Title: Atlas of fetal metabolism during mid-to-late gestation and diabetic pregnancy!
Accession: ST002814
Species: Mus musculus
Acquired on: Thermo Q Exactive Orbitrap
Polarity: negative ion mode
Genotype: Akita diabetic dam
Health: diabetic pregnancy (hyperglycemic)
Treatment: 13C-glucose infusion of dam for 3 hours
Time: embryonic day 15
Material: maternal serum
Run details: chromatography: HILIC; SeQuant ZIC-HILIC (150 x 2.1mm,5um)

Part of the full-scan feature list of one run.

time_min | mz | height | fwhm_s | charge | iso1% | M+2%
12.89 | 182.9339 | 8.4e4 | 16 | - | - | -
12.89 | 164.9823 | 4.7e4 | 98 | - | - | -
12.89 | 242.9600 | 3.1e4 | 87 | - | - | -
12.94 | 198.9527 | 2.2e5 | 153 | - | - | -
12.94 | 220.9348 | 1.2e5 | 118 | - | - | -
12.94 | 317.8725 | 4.1e4 | 20 | - | - | -
12.94 | 383.2120 | 2.8e4 | 23 | - | - | -
12.94 | 380.9039 | 2.7e4 | 108 | - | - | -
12.94 | 361.2302 | 2.1e4 | 20 | - | - | -
12.94 | 338.8851 | 1.6e4 | 111 | - | - | -
12.94 | 190.9498 | 1.6e4 | 41 | - | - | -
13.00 | 196.9745 | 4.4e4 | 17 | - | - | -
13.00 | 302.9268 | 2.2e4 | 111 | - | - | -
13.00 | 186.9639 | 1.9e4 | 119 | - | - | -
13.05 | 112.9356 | 5.0e5 | 13 | - | - | -
13.05 | 209.1005 | 2.6e5 | 24 | 1 | 8 | -
13.05 | 182.9373 | 9.9e4 | 27 | - | - | -
13.05 | 249.0933 | 5.5e4 | 24 | - | - | -
13.05 | 307.0776 | 4.9e4 | 24 | - | - | -
13.05 | 285.0957 | 4.9e4 | 20 | - | - | -
13.05 | 114.9313 | 3.5e4 | 13 | - | - | -
13.05 | 315.0646 | 3.2e4 | 24 | - | - | -
13.05 | 398.2059 | 2.7e4 | 27 | - | - | -
13.05 | 375.2457 | 2.5e4 | 13 | - | - | -
13.05 | 397.2273 | 2.2e4 | 17 | - | - | -
13.05 | 225.0744 | 2.2e4 | 24 | - | - | -
13.05 | 170.0917 | 1.9e4 | 20 | - | - | -
13.05 | 188.1160 | 1.8e4 | 20 | - | - | -
13.05 | 387.0800 | 1.8e4 | 20 | - | - | -
13.05 | 134.9175 | 1.8e4 | 13 | - | - | -
13.05 | 369.0695 | 1.7e4 | 13 | - | - | -
13.05 | 391.0513 | 1.6e4 | 20 | - | - | -
13.11 | 293.0831 | 3.5e4 | 24 | - | - | -
13.11 | 184.9881 | 3.1e4 | 49 | - | - | -
13.11 | 163.9859 | 2.3e4 | 91 | - | - | -
13.11 | 192.0739 | 2.3e4 | 24 | - | - | -
13.11 | 329.0593 | 1.9e4 | 17 | - | - | -
13.11 | 264.9423 | 1.9e4 | 62 | - | - | -
13.11 | 402.8854 | 1.4e4 | 55 | - | - | -
13.17 | 182.8983 | 8.0e4 | 31 | - | - | -
